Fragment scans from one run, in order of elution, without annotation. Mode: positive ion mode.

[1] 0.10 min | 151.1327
93.071|0.04, 97.084|0.02, 104.003|0.02, 105.072|0.02, 106.062|0.02, 107.073|0.03, 107.086|0.02, 116.055|0.02, 118.064|0.02, 119.076|0.02, 120.080|0.10, 121.084|0.02, 122.065|0.03, 122.096|0.02, 128.958|0.02, 128.983|0.02, 132.001|0.02, 132.078|0.01, 133.090|0.02, 133.935|0.02, 134.096|0.26, 135.001|0.02, 135.104|1.00, 136.106|0.13, 138.094|0.04, 146.994|0.02, 148.110|0.02, 151.130|0.22

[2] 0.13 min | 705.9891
295.185|0.10, 348.119|0.10, 394.850|0.11, 422.878|0.11, 449.362|0.10, 454.897|0.11, 515.942|0.11, 517.987|0.09, 530.793|0.09, 558.998|0.09, 582.005|0.13, 582.043|0.10, 592.053|0.12, 596.477|0.09, 599.933|0.12, 602.029|0.17, 615.999|0.09, 620.968|0.13, 622.045|0.09, 644.008|1.00, 645.012|0.23, 645.728|0.10, 646.016|0.20, 662.715|0.10, 665.982|0.12, 687.143|0.12, 693.916|0.09, 705.984|0.17

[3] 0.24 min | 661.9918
136.915|0.10, 262.944|0.11, 313.205|0.12, 347.989|0.07, 372.946|0.10, 385.838|0.09, 439.866|0.11, 441.930|0.10, 460.953|0.09, 461.431|0.12, 463.931|0.08, 486.823|0.10, 498.480|0.15, 499.436|0.08, 541.970|0.14, 576.362|0.07, 577.964|0.07, 579.477|0.11, 602.007|0.11, 602.138|0.09, 617.976|0.07, 619.228|0.08, 622.029|0.08, 639.954|0.09, 640.993|0.11, 641.490|0.07, 642.309|0.10, 659.982|1.00

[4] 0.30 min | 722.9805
101.001|0.18, 345.987|0.18, 350.976|0.16, 390.461|0.11, 393.965|0.09, 409.344|0.16, 459.356|0.12, 462.890|0.20, 527.794|0.10, 535.213|0.11, 537.803|0.10, 542.000|0.12, 562.014|0.11, 567.050|0.18, 581.884|0.11, 581.999|0.10, 585.018|0.10, 602.004|0.10, 607.939|0.11, 622.031|0.13, 623.032|0.11, 644.004|1.00, 645.024|0.15, 656.550|0.20, 677.184|0.10, 701.956|0.19, 705.975|0.15, 722.972|0.10

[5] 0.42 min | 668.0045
186.960|0.06, 247.967|0.07, 290.920|0.06, 305.024|0.09, 332.938|0.10, 347.952|0.12, 365.987|0.07, 387.224|0.08, 393.973|0.08, 460.820|0.06, 475.985|0.07, 477.983|0.13, 481.319|0.07, 484.056|0.08, 491.145|0.11, 503.219|0.09, 540.002|0.15, 558.020|0.08, 558.885|0.07, 603.780|0.11, 604.025|0.10, 608.032|0.10, 610.882|0.07, 622.026|1.00, 623.032|0.22, 624.180|0.09, 650.491|0.05, 664.965|0.09

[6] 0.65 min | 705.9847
297.982|0.12, 325.988|0.13, 346.987|0.13, 373.961|0.11, 387.932|0.11, 414.947|0.10, 429.930|0.10, 480.085|0.10, 498.160|0.10, 513.070|0.10, 523.003|0.10, 564.735|0.10, 580.713|0.10, 582.022|0.15, 599.899|0.15, 602.019|0.16, 623.982|0.10, 639.010|0.09, 644.010|1.00, 644.313|0.09, 644.909|0.09, 645.004|0.33, 646.009|0.09, 647.186|0.11, 657.974|0.09, 686.971|0.09, 691.004|0.09, 705.988|0.26

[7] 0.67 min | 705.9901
248.961|0.07, 313.209|0.08, 332.952|0.06, 393.973|0.07, 440.033|0.06, 462.775|0.05, 464.897|0.08, 475.986|0.09, 517.964|0.08, 518.010|0.10, 525.045|0.06, 536.779|0.07, 562.019|0.06, 582.007|0.06, 582.042|0.10, 596.963|0.08, 602.009|0.13, 604.015|0.06, 610.607|0.08, 622.029|0.06, 644.010|1.00, 645.012|0.26, 645.999|0.08, 646.043|0.11, 663.996|0.06, 665.982|0.08, 685.970|0.09, 705.984|0.33

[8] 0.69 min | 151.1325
88.021|0.07, 91.053|0.05, 97.933|0.07, 103.912|0.06, 105.069|0.08, 106.002|0.03, 106.065|0.07, 107.048|0.03, 107.075|0.08, 107.105|0.03, 110.010|0.05, 116.059|0.07, 117.067|0.07, 118.003|0.09, 119.069|0.05, 120.031|0.06, 120.079|0.11, 122.086|0.09, 128.018|0.06, 131.010|0.06, 132.001|0.09, 134.096|0.67, 135.042|0.03, 135.103|1.00, 136.108|0.26, 137.181|0.04, 146.998|0.06, 151.129|0.35

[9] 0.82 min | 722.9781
145.050|0.10, 197.133|0.13, 348.104|0.11, 372.938|0.09, 404.931|0.09, 453.023|0.13, 455.334|0.19, 468.943|0.09, 485.007|0.10, 498.858|0.07, 510.923|0.07, 519.900|0.09, 539.993|0.07, 562.028|0.08, 586.965|0.07, 602.033|0.08, 622.025|0.11, 623.030|0.10, 628.963|0.07, 643.485|0.10, 644.008|1.00, 644.101|0.08, 645.012|0.17, 646.015|0.11, 701.970|0.08, 708.015|0.11, 708.111|0.10, 722.971|0.18

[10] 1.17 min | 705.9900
197.135|0.09, 275.746|0.06, 359.895|0.08, 360.972|0.05, 397.405|0.07, 398.731|0.05, 426.438|0.07, 451.926|0.05, 471.023|0.07, 508.905|0.06, 509.951|0.06, 518.023|0.05, 518.880|0.05, 552.019|0.05, 562.018|0.04, 582.021|0.06, 602.028|0.05, 624.190|0.07, 628.349|0.05, 631.986|0.06, 635.107|0.05, 644.006|1.00, 645.009|0.14, 645.978|0.06, 648.386|0.05, 663.827|0.05, 700.969|0.07, 705.984|0.29

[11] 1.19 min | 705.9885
304.062|0.07, 357.400|0.06, 371.989|0.05, 407.084|0.07, 448.960|0.05, 475.078|0.05, 504.975|0.06, 514.817|0.05, 521.008|0.07, 538.002|0.05, 541.136|0.06, 574.958|0.05, 579.079|0.05, 597.999|0.07, 602.026|0.09, 610.862|0.05, 617.046|0.06, 617.966|0.05, 618.936|0.06, 623.027|0.05, 624.021|0.05, 625.145|0.05, 639.835|0.06, 643.480|0.06, 644.008|1.00, 644.126|0.05, 644.798|0.05, 645.020|0.23

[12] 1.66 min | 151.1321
105.021|0.10, 105.066|0.07, 106.000|0.09, 106.037|0.09, 112.006|0.10, 120.078|0.07, 123.021|0.10, 128.988|0.06, 132.004|0.15, 132.085|0.09, 134.097|0.46, 134.936|0.09, 135.104|1.00, 136.064|0.04, 136.110|0.18, 136.969|0.09, 151.130|0.45

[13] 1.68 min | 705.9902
300.906|0.06, 383.041|0.08, 393.989|0.11, 431.202|0.08, 448.093|0.07, 480.037|0.06, 492.549|0.09, 501.966|0.06, 518.007|0.07, 523.865|0.06, 531.050|0.10, 538.011|0.08, 540.015|0.12, 582.004|0.07, 583.013|0.06, 600.168|0.08, 602.022|0.16, 603.034|0.22, 615.387|0.09, 619.957|0.09, 622.018|0.07, 622.060|0.08, 640.183|0.08, 644.006|1.00, 645.004|0.50, 645.990|0.10, 689.993|0.07, 705.992|0.22

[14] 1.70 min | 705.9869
210.970|0.06, 375.954|0.06, 388.886|0.07, 395.966|0.07, 411.844|0.06, 427.907|0.06, 466.989|0.06, 502.876|0.11, 508.937|0.07, 518.011|0.07, 519.990|0.06, 528.000|0.06, 552.993|0.06, 583.018|0.09, 600.919|0.06, 602.026|0.09, 623.038|0.08, 624.614|0.05, 644.007|1.00, 644.127|0.07, 644.192|0.07, 644.442|0.06, 645.017|0.16, 646.020|0.20, 660.734|0.06, 685.955|0.09, 690.000|0.06, 705.982|0.32

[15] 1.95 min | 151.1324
100.951|0.07, 103.056|0.09, 105.069|0.16, 106.061|0.06, 107.085|0.06, 110.006|0.10, 112.965|0.07, 119.071|0.10, 120.080|0.16, 122.098|0.06, 131.003|0.08, 132.004|0.14, 133.006|0.07, 134.004|0.03, 134.095|0.54, 135.103|1.00, 136.106|0.15, 137.109|0.09, 148.108|0.05, 151.129|0.37

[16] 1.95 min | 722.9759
389.923|0.07, 415.982|0.06, 450.895|0.09, 456.461|0.12, 463.880|0.12, 492.655|0.06, 502.871|0.07, 518.001|0.10, 540.003|0.07, 551.393|0.12, 555.142|0.05, 581.059|0.06, 594.880|0.08, 602.031|0.11, 622.031|0.06, 632.542|0.08, 644.007|1.00, 644.829|0.09, 644.997|0.11, 645.039|0.06, 645.997|0.07, 659.042|0.06, 660.800|0.11, 681.957|0.09, 704.979|0.06, 719.997|0.09, 720.830|0.09, 722.977|0.16

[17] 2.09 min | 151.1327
90.903|0.07, 90.973|0.07, 91.056|0.09, 103.056|0.08, 105.068|0.16, 110.013|0.07, 117.069|0.08, 118.967|0.08, 120.078|0.21, 129.017|0.07, 132.009|0.08, 133.006|0.12, 134.094|0.61, 134.942|0.12, 135.001|0.08, 135.104|1.00, 136.106|0.32, 151.131|0.47

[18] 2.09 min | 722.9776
146.941|0.15, 295.918|0.10, 302.036|0.22, 385.237|0.12, 479.431|0.10, 497.898|0.08, 499.988|0.12, 519.991|0.11, 521.985|0.14, 559.234|0.15, 573.523|0.10, 583.729|0.12, 594.001|0.15, 602.017|0.09, 610.204|0.09, 613.852|0.14, 617.506|0.13, 622.031|0.15, 629.372|0.12, 637.979|0.15, 644.005|1.00, 645.025|0.09, 646.010|0.11, 646.052|0.11, 675.875|0.08, 722.987|0.25

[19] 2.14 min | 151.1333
92.060|0.10, 103.056|0.11, 105.069|0.20, 106.074|0.11, 110.010|0.10, 112.954|0.08, 116.933|0.11, 118.066|0.13, 120.080|0.15, 120.962|0.09, 122.865|0.05, 128.016|0.11, 129.984|0.08, 132.003|0.38, 132.071|0.04, 134.098|0.43, 134.948|0.09, 135.104|1.00, 136.106|0.31, 144.077|0.10, 149.125|0.08, 151.131|0.31

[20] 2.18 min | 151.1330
90.971|0.08, 91.051|0.02, 94.061|0.06, 97.935|0.07, 103.058|0.07, 105.068|0.16, 106.076|0.07, 110.008|0.06, 110.973|0.07, 112.006|0.06, 115.054|0.06, 116.931|0.08, 117.134|0.06, 120.081|0.48, 121.084|0.07, 122.103|0.09, 128.988|0.08, 132.003|0.22, 133.829|0.06, 133.951|0.08, 134.094|0.32, 135.104|1.00, 136.104|0.08, 136.109|0.18, 136.992|0.07, 137.104|0.15, 148.115|0.06, 151.132|0.14

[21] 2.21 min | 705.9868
138.035|0.09, 299.186|0.08, 309.952|0.06, 328.945|0.06, 341.416|0.08, 369.162|0.06, 405.949|0.07, 414.935|0.07, 421.231|0.06, 451.931|0.06, 455.993|0.10, 477.955|0.06, 528.686|0.07, 533.511|0.07, 602.021|0.10, 603.013|0.07, 611.965|0.08, 629.507|0.07, 633.814|0.06, 634.902|0.07, 639.971|0.09, 643.834|0.06, 644.005|1.00, 644.089|0.10, 644.157|0.07, 645.017|0.40, 646.020|0.06, 705.983|0.18

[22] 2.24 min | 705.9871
156.976|0.10, 215.904|0.09, 319.968|0.11, 352.959|0.08, 370.965|0.11, 383.948|0.09, 407.377|0.11, 423.390|0.08, 519.976|0.09, 524.926|0.10, 531.618|0.14, 537.997|0.14, 551.612|0.09, 555.930|0.09, 582.001|0.09, 602.018|0.13, 613.946|0.08, 616.300|0.11, 618.476|0.09, 635.247|0.08, 642.955|0.09, 644.006|1.00, 645.014|0.24, 646.017|0.10, 647.540|0.08, 680.170|0.09, 685.970|0.09, 705.981|0.15

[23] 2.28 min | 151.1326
88.013|0.12, 95.084|0.11, 104.014|0.12, 105.069|0.27, 106.066|0.15, 107.085|0.14, 110.981|0.18, 115.002|0.11, 118.005|0.13, 120.080|0.19, 122.015|0.14, 122.096|0.15, 129.015|0.11, 131.062|0.17, 132.004|0.24, 133.006|0.14, 134.097|0.68, 134.871|0.11, 135.104|1.00, 135.128|0.17, 136.107|0.64, 136.913|0.12, 137.002|0.06, 138.115|0.10, 148.113|0.15, 151.130|0.94

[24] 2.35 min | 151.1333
79.894|0.09, 103.056|0.07, 105.069|0.19, 106.070|0.07, 108.903|0.07, 108.990|0.12, 110.004|0.05, 119.076|0.07, 120.083|0.18, 128.016|0.15, 128.988|0.04, 132.005|0.15, 132.078|0.10, 134.097|0.40, 135.026|0.10, 135.104|1.00, 136.106|0.25, 137.055|0.06, 149.025|0.08, 149.125|0.06, 151.130|0.40

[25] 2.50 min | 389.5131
111.117|0.88, 119.087|0.68, 149.023|0.82, 150.020|0.59, 162.982|0.68, 222.908|0.62, 232.958|0.70, 248.917|0.69, 265.091|1.00, 267.937|0.68, 306.992|0.84, 328.225|0.66, 328.999|0.80, 329.989|0.78, 330.097|0.76, 331.226|0.73, 333.196|0.99, 339.004|0.72, 349.007|0.72, 351.004|0.74, 353.957|0.80, 355.334|0.84, 356.002|0.73, 360.001|0.69, 370.000|0.61, 378.025|0.81, 379.005|0.78, 379.970|0.80

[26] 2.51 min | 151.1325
99.988|0.06, 103.056|0.07, 105.068|0.11, 108.080|0.03, 118.068|0.06, 120.081|0.06, 122.061|0.05, 122.098|0.04, 132.001|0.08, 134.097|0.32, 135.104|1.00, 136.107|0.15, 149.110|0.06, 151.132|0.19

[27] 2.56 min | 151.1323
105.069|0.07, 106.006|0.07, 106.065|0.05, 109.098|0.04, 110.973|0.07, 112.882|0.05, 120.083|0.16, 122.087|0.06, 124.021|0.04, 128.981|0.06, 130.014|0.08, 132.003|0.10, 133.068|0.04, 134.097|0.26, 134.876|0.03, 134.943|0.07, 135.103|1.00, 135.128|0.03, 135.988|0.04, 136.083|0.07, 136.107|0.14, 137.109|0.12, 137.137|0.06, 138.951|0.03, 139.097|0.04, 148.115|0.07, 149.122|0.05

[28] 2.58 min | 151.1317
103.050|0.04, 105.066|0.02, 107.074|0.07, 110.013|0.06, 110.108|0.02, 111.006|0.04, 116.998|0.06, 119.992|0.05, 120.082|0.05, 121.080|0.06, 126.998|0.06, 128.989|0.06, 132.002|0.15, 132.085|0.05, 134.095|0.34, 135.103|1.00, 135.177|0.02, 136.106|0.06, 137.106|0.03, 142.992|0.05, 149.064|0.07, 149.144|0.04, 151.130|0.17

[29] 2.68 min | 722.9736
136.974|0.07, 240.969|0.07, 330.817|0.11, 334.130|0.08, 336.305|0.09, 373.204|0.09, 413.105|0.07, 427.948|0.07, 461.979|0.08, 485.875|0.07, 499.979|0.07, 517.734|0.07, 518.001|0.08, 532.987|0.10, 537.195|0.08, 546.460|0.06, 583.018|0.12, 622.031|0.07, 626.993|0.07, 636.763|0.07, 639.347|0.08, 644.014|1.00, 645.014|0.17, 646.034|0.17, 674.499|0.10, 675.409|0.07, 703.875|0.08, 720.445|0.08

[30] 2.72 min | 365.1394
115.056|0.11, 146.912|0.13, 193.133|0.08, 202.963|0.10, 216.103|0.15, 230.202|0.09, 239.957|0.09, 243.093|0.10, 243.941|0.10, 294.963|0.15, 296.020|0.14, 301.048|0.10, 302.908|0.10, 302.939|0.11, 305.007|0.12, 318.088|0.11, 318.976|0.09, 321.209|0.08, 325.216|0.08, 327.931|0.09, 333.955|0.10, 341.236|0.20, 343.003|0.10, 345.669|0.08, 357.227|0.11, 363.255|0.15, 363.286|0.10, 365.135|1.00

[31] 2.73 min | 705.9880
269.820|0.09, 269.941|0.12, 393.977|0.08, 435.972|0.07, 454.041|0.07, 463.880|0.11, 476.008|0.07, 480.560|0.08, 497.100|0.10, 499.894|0.07, 518.005|0.06, 521.953|0.08, 522.022|0.08, 582.001|0.09, 602.029|0.11, 603.033|0.08, 617.996|0.07, 618.194|0.06, 637.989|0.08, 644.009|1.00, 644.102|0.09, 645.007|0.18, 646.004|0.10, 646.220|0.07, 648.311|0.07, 665.988|0.15, 686.997|0.07, 705.978|0.24

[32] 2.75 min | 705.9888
280.136|0.07, 337.357|0.07, 367.955|0.08, 382.219|0.07, 398.449|0.09, 430.917|0.08, 491.961|0.07, 507.456|0.08, 519.016|0.07, 523.911|0.07, 528.357|0.07, 530.922|0.07, 580.949|0.09, 582.999|0.07, 595.156|0.07, 600.982|0.07, 622.030|0.08, 629.927|0.07, 643.890|0.07, 644.009|1.00, 645.012|0.22, 646.008|0.07, 646.959|0.10, 659.967|0.07, 667.005|0.11, 680.981|0.07, 693.822|0.08, 705.985|0.14

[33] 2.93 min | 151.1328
104.862|0.02, 105.049|0.05, 105.070|0.04, 105.943|0.06, 106.065|0.05, 110.975|0.07, 118.965|0.04, 120.080|0.14, 121.084|0.04, 122.017|0.04, 132.005|0.09, 133.084|0.05, 134.097|0.37, 135.104|1.00, 135.856|0.03, 136.105|0.12, 137.006|0.02, 137.111|0.04, 151.130|0.22

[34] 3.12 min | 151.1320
105.068|0.16, 106.072|0.09, 107.048|0.05, 111.008|0.03, 112.952|0.05, 118.068|0.05, 118.978|0.04, 120.079|0.11, 128.021|0.05, 132.006|0.11, 133.008|0.07, 134.095|0.33, 134.941|0.04, 135.080|0.05, 135.103|1.00, 136.105|0.23, 136.129|0.06, 136.918|0.04, 137.106|0.04, 139.062|0.05, 148.111|0.05, 151.130|0.22

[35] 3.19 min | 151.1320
103.054|0.08, 105.066|0.22, 106.059|0.09, 107.081|0.08, 110.010|0.09, 110.996|0.06, 113.959|0.09, 118.964|0.08, 120.081|0.14, 128.013|0.08, 132.001|0.25, 132.030|0.08, 132.900|0.03, 134.095|0.41, 135.103|1.00, 136.104|0.15, 151.130|0.48

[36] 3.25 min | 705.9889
212.853|0.06, 256.969|0.10, 318.980|0.08, 330.010|0.05, 361.441|0.06, 421.174|0.05, 432.406|0.07, 432.977|0.08, 443.434|0.09, 475.439|0.06, 475.938|0.07, 477.985|0.05, 523.938|0.05, 540.012|0.05, 552.796|0.05, 567.098|0.05, 584.028|0.07, 601.055|0.09, 602.017|0.14, 603.028|0.11, 616.834|0.05, 622.020|0.07, 630.907|0.06, 632.978|0.06, 644.009|1.00, 645.019|0.22, 646.098|0.05, 686.982|0.05

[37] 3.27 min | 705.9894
152.073|0.06, 173.062|0.09, 185.933|0.08, 245.940|0.12, 313.921|0.08, 343.176|0.06, 353.940|0.07, 395.998|0.10, 422.952|0.06, 457.473|0.11, 467.320|0.08, 470.876|0.10, 473.939|0.09, 533.916|0.07, 542.387|0.07, 565.966|0.07, 582.025|0.08, 599.983|0.10, 602.024|0.12, 603.014|0.06, 623.030|0.07, 635.253|0.07, 644.008|1.00, 645.024|0.25, 646.010|0.14, 664.043|0.06, 665.988|0.08, 681.126|0.08

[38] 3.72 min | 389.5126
123.041|0.42, 125.995|0.30, 136.974|0.31, 149.023|0.71, 167.064|0.33, 176.897|0.30, 189.020|0.32, 208.035|0.32, 214.935|0.36, 237.052|0.37, 250.975|0.41, 275.066|0.29, 278.902|0.38, 283.005|0.38, 288.989|0.34, 323.220|0.47, 324.233|0.41, 337.200|0.44, 346.995|0.30, 349.006|1.00, 350.999|0.37, 355.946|0.41, 360.020|0.52, 360.250|0.32, 367.291|0.32, 369.021|0.30, 370.027|0.43, 378.037|0.45

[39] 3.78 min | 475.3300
193.997|0.79, 197.972|0.97, 207.032|0.76, 239.242|0.97, 262.928|0.65, 301.075|0.90, 314.118|1.00, 316.982|0.83, 345.026|0.89, 361.032|0.57, 362.236|0.52, 377.905|0.68, 386.249|0.57, 386.793|0.79, 390.902|0.41, 409.199|0.71, 411.990|0.60, 417.034|0.57, 417.213|0.51, 433.143|0.79, 434.992|0.83, 453.354|0.63, 464.498|0.79, 472.233|0.83

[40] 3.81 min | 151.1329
105.068|0.10, 106.068|0.06, 107.071|0.06, 107.091|0.05, 110.008|0.03, 110.983|0.04, 120.081|0.15, 121.080|0.05, 122.085|0.04, 132.000|0.05, 134.006|0.05, 134.096|0.37, 135.104|1.00, 136.107|0.12, 137.965|0.04, 151.132|0.15

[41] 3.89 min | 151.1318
91.053|0.06, 95.015|0.05, 103.048|0.05, 105.066|0.11, 107.076|0.06, 111.010|0.06, 116.929|0.05, 118.967|0.06, 119.067|0.06, 120.082|0.12, 132.006|0.06, 134.095|0.46, 135.104|1.00, 135.147|0.04, 136.105|0.25, 146.033|0.06, 149.198|0.03, 151.131|0.31

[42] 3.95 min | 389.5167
167.028|1.00, 168.002|0.76, 183.008|0.90, 204.998|0.86, 209.041|0.68, 211.091|0.72, 215.890|0.79, 216.900|0.69, 247.926|0.67, 289.974|0.82, 296.918|0.89, 300.033|0.74, 319.994|0.81, 328.999|0.86, 329.198|0.76, 331.212|0.67, 338.957|0.78, 347.971|0.74, 348.001|0.99, 348.335|0.92, 360.228|0.79, 370.268|0.68, 387.941|0.78

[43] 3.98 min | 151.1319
93.094|0.04, 104.054|0.04, 105.066|0.04, 106.062|0.05, 107.074|0.05, 108.907|0.05, 110.010|0.06, 110.984|0.05, 120.082|0.06, 121.019|0.03, 121.086|0.04, 127.076|0.02, 132.002|0.12, 134.064|0.04, 134.096|0.46, 135.103|1.00, 135.170|0.02, 136.106|0.15, 137.027|0.04, 137.107|0.15, 137.165|0.02, 146.033|0.05, 151.129|0.30

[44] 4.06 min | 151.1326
103.040|0.07, 105.054|0.07, 105.070|0.07, 106.002|0.05, 107.072|0.10, 108.076|0.08, 109.939|0.04, 110.010|0.04, 116.936|0.06, 120.079|0.05, 121.086|0.07, 132.004|0.18, 133.011|0.06, 134.095|0.28, 135.104|1.00, 136.107|0.13, 138.089|0.06, 151.129|0.36

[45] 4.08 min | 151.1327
95.079|0.07, 97.992|0.07, 103.050|0.05, 104.014|0.08, 105.071|0.05, 106.073|0.07, 109.085|0.07, 110.006|0.04, 110.977|0.06, 116.046|0.05, 116.938|0.05, 117.069|0.05, 120.080|0.28, 121.080|0.04, 122.098|0.13, 128.017|0.06, 128.988|0.06, 132.003|0.06, 133.079|0.06, 134.096|0.37, 134.944|0.07, 135.104|1.00, 135.949|0.04, 136.107|0.21, 137.109|0.05, 149.020|0.06, 149.113|0.05, 151.130|0.42

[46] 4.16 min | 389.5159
149.022|0.41, 151.982|0.36, 163.946|0.36, 187.072|0.54, 205.086|0.37, 215.948|0.42, 220.957|0.45, 237.945|0.39, 254.924|0.41, 260.950|0.42, 267.111|0.41, 269.935|0.41, 279.936|0.36, 295.884|0.46, 328.985|0.51, 334.199|0.35, 339.004|1.00, 348.008|0.43, 348.996|0.46, 349.097|0.41, 351.003|0.52, 354.015|0.38, 360.016|0.41, 364.079|0.36, 365.041|0.36, 369.013|0.43, 371.963|0.43, 379.125|0.38

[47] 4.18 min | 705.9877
176.141|0.08, 321.844|0.07, 429.964|0.06, 442.094|0.12, 455.883|0.10, 464.151|0.06, 483.987|0.08, 490.020|0.08, 490.493|0.11, 561.463|0.12, 576.970|0.12, 591.981|0.07, 600.944|0.09, 602.024|0.08, 602.061|0.08, 604.956|0.10, 610.932|0.11, 621.971|0.06, 622.026|0.07, 628.211|0.06, 633.509|0.09, 644.012|1.00, 645.015|0.39, 645.335|0.06, 646.018|0.10, 647.030|0.09, 658.496|0.09, 659.793|0.05

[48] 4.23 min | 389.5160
146.962|0.58, 150.103|0.57, 154.982|0.68, 186.960|0.79, 201.938|0.64, 243.910|0.61, 261.961|0.70, 263.975|0.67, 265.159|0.58, 271.923|0.62, 283.879|0.57, 288.931|0.64, 303.057|0.69, 305.995|0.69, 314.020|0.67, 328.934|0.60, 328.992|0.81, 331.215|0.63, 332.935|0.65, 338.653|0.57, 345.233|0.81, 346.995|0.73, 348.807|0.62, 349.001|1.00, 350.105|0.57, 364.805|0.71, 387.251|0.60

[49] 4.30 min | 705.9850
315.902|0.08, 343.040|0.08, 349.986|0.10, 360.866|0.08, 389.432|0.10, 392.982|0.08, 408.785|0.07, 434.001|0.09, 435.985|0.10, 457.976|0.11, 459.037|0.08, 460.667|0.09, 483.948|0.08, 513.996|0.08, 538.811|0.07, 561.821|0.07, 582.016|0.08, 598.044|0.11, 602.018|0.20, 615.822|0.12, 622.034|0.22, 644.009|1.00, 645.005|0.22, 647.010|0.07, 649.842|0.08, 665.850|0.09, 666.939|0.09, 705.990|0.19

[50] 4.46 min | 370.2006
122.061|0.41, 125.072|0.31, 168.007|0.31, 177.915|0.33, 213.069|0.49, 243.202|0.31, 247.930|0.37, 276.984|0.38, 277.965|0.34, 281.180|0.36, 303.120|0.34, 306.964|0.31, 310.984|0.57, 311.033|0.33, 311.942|0.33, 326.168|0.37, 340.009|0.31, 341.236|0.33, 346.917|0.35, 349.005|1.00, 355.953|0.44

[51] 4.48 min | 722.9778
366.883|0.08, 380.467|0.15, 431.943|0.10, 432.932|0.15, 460.954|0.11, 500.358|0.16, 507.869|0.08, 519.987|0.08, 521.849|0.09, 524.335|0.10, 527.059|0.08, 563.138|0.08, 572.076|0.08, 576.009|0.07, 576.970|0.08, 579.837|0.08, 580.676|0.11, 615.792|0.08, 616.005|0.08, 623.029|0.08, 631.662|0.08, 632.918|0.07, 635.178|0.09, 644.009|1.00, 645.022|0.14, 653.419|0.12, 660.162|0.07, 681.137|0.08

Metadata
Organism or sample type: Fusobacterium nucleatum
Instrument: maXis
Preparation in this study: Biofilm ethyl acetate extraction, then acetonitrile/methanol; UHPLC Kinetex C18 with maXis qTOF, positive ESI, m/z 100-2000, data-dependent MS/MS.
This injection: material: biofilm extract
Project: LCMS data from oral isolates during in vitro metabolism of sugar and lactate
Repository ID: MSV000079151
